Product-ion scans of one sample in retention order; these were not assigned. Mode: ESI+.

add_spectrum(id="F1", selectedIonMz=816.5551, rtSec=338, m_z=[184.0742, 262.2531, 269.1545, 325.2184, 325.3172, 337.2185, 425.1851, 431.2595, 481.2328, 487.3210, 537.3022, 588.5766, 593.3643, 600.5876, 618.5734, 627.5320, 629.5283, 631.5663, 636.5921, 649.4081, 654.6013, 729.4319, 736.6096, 758.5684, 798.6383, 799.5072, 799.5414, 816.5498], int=[20, 3, 3, 8, 2, 7, 3, 6, 5, 20, 10, 2, 9, 3, 5, 9, 2, 4, 40, 4, 30, 3, 17, 11, 19, 3, 4, 100])

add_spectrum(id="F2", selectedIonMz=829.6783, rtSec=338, m_z=[184.0730, 185.0779, 311.2619, 313.2766, 314.2777, 535.5103, 551.5038, 552.5103, 553.5165, 566.2612, 568.5709, 569.5081, 570.5184, 570.5730, 646.4763, 649.6543, 730.5444, 732.5806, 732.6074, 732.6331, 742.5342, 749.5980, 769.4733, 770.4603, 811.5861, 811.6917, 812.5497, 829.6718], int=[27, 2, 2, 10, 6, 6, 5, 16, 6, 2, 2, 2, 3, 3, 1, 3, 5, 4, 4, 1, 2, 13, 3, 1, 3, 1, 8, 100])

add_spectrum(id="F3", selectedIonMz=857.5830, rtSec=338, m_z=[59.0615, 184.0728, 186.0770, 262.0563, 311.2706, 313.2832, 519.4881, 520.4892, 534.5001, 561.5237, 577.5272, 578.5267, 578.5381, 579.5081, 579.5386, 580.5342, 581.5235, 581.5712, 615.5391, 672.5818, 760.6446, 762.5201, 777.5941, 777.6097, 781.6286, 799.6440, 840.5880, 857.5798], int=[1, 7, 2, 1, 3, 2, 4, 6, 3, 1, 5, 1, 1, 2, 7, 9, 1, 1, 1, 1, 2, 1, 3, 6, 4, 3, 3, 100])

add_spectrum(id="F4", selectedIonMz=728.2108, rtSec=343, m_z=[184.0735, 308.2953], int=[34, 100])

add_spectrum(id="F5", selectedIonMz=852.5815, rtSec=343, m_z=[184.0744, 399.2887, 549.4871, 575.5419, 579.5291, 592.5677, 610.5776, 651.5439, 653.5540, 667.4532, 667.5529, 669.4797, 711.5342, 737.5975, 768.4883, 768.5181, 772.6293, 803.5489, 834.5481, 834.6207, 835.5819], int=[21, 16, 100, 6, 7, 29, 56, 5, 8, 8, 11, 8, 73, 13, 5, 14, 39, 4, 23, 5, 16])

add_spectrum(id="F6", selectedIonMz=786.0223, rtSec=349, m_z=[184.0735, 600.5088, 601.5198], int=[27, 7, 100])

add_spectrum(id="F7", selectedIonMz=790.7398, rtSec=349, m_z=[369.3530, 603.5358, 604.5393, 605.5421, 649.5118], int=[5, 15, 19, 100, 6])

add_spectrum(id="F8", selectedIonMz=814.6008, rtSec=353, m_z=[184.0738, 627.5366, 628.5383, 629.5486, 673.5214, 756.5541], int=[9, 5, 7, 100, 6, 40])

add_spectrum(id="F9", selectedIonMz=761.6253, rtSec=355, m_z=[184.0734, 185.0768, 703.5739], int=[51, 4, 100])

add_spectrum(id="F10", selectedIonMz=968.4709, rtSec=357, m_z=[869.3665, 968.4765], int=[42, 100])

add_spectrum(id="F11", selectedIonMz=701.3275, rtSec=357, m_z=[184.0747, 264.2693, 265.2721, 503.5046, 520.5098, 521.5125, 539.5244, 682.5624, 683.5654], int=[9, 19, 13, 9, 8, 33, 6, 7, 100])

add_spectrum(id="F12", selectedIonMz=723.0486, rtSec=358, m_z=[184.0716, 280.2598, 335.2575, 336.2612, 337.2745, 338.2771, 386.2461, 387.2520, 388.2588, 461.2854, 462.8065, 469.2798, 495.2921, 502.4966, 503.5063, 520.5096, 521.5153, 560.5034, 579.5287, 581.4871, 582.4987, 625.5125, 682.4492, 693.5186, 723.0460], int=[2, 2, 6, 3, 24, 11, 12, 6, 3, 2, 2, 2, 4, 7, 4, 6, 2, 2, 2, 14, 22, 5, 3, 8, 100])

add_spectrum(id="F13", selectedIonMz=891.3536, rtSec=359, m_z=[614.5582, 631.5565, 705.5792, 706.5858, 874.5896, 891.3552], int=[10, 5, 14, 100, 4, 100])

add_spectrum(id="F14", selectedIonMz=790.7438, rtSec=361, m_z=[184.0734, 369.3524, 404.3893, 603.5339, 604.5370, 605.5427, 649.5200, 732.5541], int=[31, 72, 23, 12, 15, 100, 55, 11])

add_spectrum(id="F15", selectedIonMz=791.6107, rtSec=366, m_z=[184.0731, 185.0771, 369.3518, 370.3558, 606.5479, 649.5173, 650.5209, 732.5534, 733.5577], int=[40, 6, 7, 7, 16, 5, 72, 9, 100])

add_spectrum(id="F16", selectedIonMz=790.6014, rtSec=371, m_z=[184.0735, 605.5491, 649.5190, 732.5532], int=[4, 100, 12, 24])

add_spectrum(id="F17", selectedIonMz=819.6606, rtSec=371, m_z=[184.0732, 732.5540], int=[14, 100])

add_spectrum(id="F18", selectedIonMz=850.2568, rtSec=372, m_z=[184.0737, 185.0762, 267.0031, 281.0548, 297.0780, 341.0145, 355.0726, 371.1047, 429.0866, 445.1188, 606.5695, 608.5752, 623.4913, 651.5273, 665.5500, 670.6164, 732.5503, 733.5596, 752.6417, 770.6460, 790.4754, 791.5348, 791.5697, 792.5550, 806.5764, 815.2250, 832.6573, 850.2516], int=[48, 9, 9, 13, 7, 14, 49, 18, 13, 14, 10, 9, 12, 9, 33, 13, 22, 30, 13, 8, 9, 8, 8, 14, 14, 14, 18, 100])

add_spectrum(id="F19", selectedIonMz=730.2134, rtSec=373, m_z=[184.0739, 185.0764, 308.2953, 310.3126, 532.5100, 550.5191, 589.5165, 712.5739], int=[100, 10, 18, 8, 7, 9, 6, 31])

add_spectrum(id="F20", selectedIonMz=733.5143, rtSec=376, m_z=[125.0003, 184.0735, 185.0760, 731.2200], int=[8, 100, 41, 11])

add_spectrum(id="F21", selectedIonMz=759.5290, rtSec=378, m_z=[125.0002, 184.0734, 185.0757, 757.1493], int=[9, 100, 40, 13])

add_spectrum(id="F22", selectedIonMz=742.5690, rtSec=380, m_z=[184.0736, 599.5042, 600.5080, 601.5142, 627.5342], int=[5, 5, 8, 100, 24])

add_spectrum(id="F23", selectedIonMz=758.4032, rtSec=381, m_z=[86.0984, 125.0002, 184.0733, 184.8581, 184.9636, 185.0660, 185.1686, 496.3385, 756.1503], int=[5, 12, 100, 8, 6, 6, 6, 7, 23])

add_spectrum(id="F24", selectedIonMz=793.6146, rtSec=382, m_z=[184.0734, 605.5496, 606.5528, 607.5563, 608.5590, 650.5211, 651.5240, 652.5291], int=[11, 4, 35, 29, 100, 15, 18, 89])

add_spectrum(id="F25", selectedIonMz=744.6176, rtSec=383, m_z=[184.0734, 264.2696, 534.5239, 546.5251, 564.5351, 575.5029, 582.5444, 602.5168, 603.5316, 629.5417, 726.5869], int=[8, 16, 5, 26, 30, 6, 7, 5, 100, 6, 69])

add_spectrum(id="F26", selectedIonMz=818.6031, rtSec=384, m_z=[184.0739, 631.5660, 632.5697, 633.5720, 676.5403, 677.5415, 759.5687, 760.5741, 800.6046, 818.5929], int=[10, 7, 10, 52, 2, 17, 5, 35, 4, 100])

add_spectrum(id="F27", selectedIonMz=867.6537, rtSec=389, m_z=[184.0736, 681.5809, 682.5833, 726.5555, 784.5845, 809.5847], int=[5, 9, 100, 5, 7, 40])

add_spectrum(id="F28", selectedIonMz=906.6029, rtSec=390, m_z=[264.2664, 603.5316, 628.6035, 646.6111, 808.6647, 822.5623, 826.6765, 870.5892, 888.6030, 906.6087], int=[9, 49, 27, 26, 99, 8, 29, 5, 10, 100])

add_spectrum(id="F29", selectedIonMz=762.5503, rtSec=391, m_z=[184.0734, 185.0768, 186.0778, 264.2684, 265.2740, 376.2618, 387.2903, 535.5282, 546.5179, 547.5264, 564.5378, 565.5369, 577.5224, 605.5478, 621.5246, 727.5894, 745.6021], int=[71, 19, 9, 9, 5, 8, 22, 5, 6, 24, 7, 31, 6, 4, 8, 100, 67])

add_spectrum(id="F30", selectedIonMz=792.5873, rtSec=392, m_z=[184.0736, 607.5569, 651.5341, 734.5698], int=[22, 17, 100, 8])

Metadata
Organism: Mus musculus
Sample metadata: material: sciatic nerve; genotype: db/db; enos background: +/+; health: diabetic
Project: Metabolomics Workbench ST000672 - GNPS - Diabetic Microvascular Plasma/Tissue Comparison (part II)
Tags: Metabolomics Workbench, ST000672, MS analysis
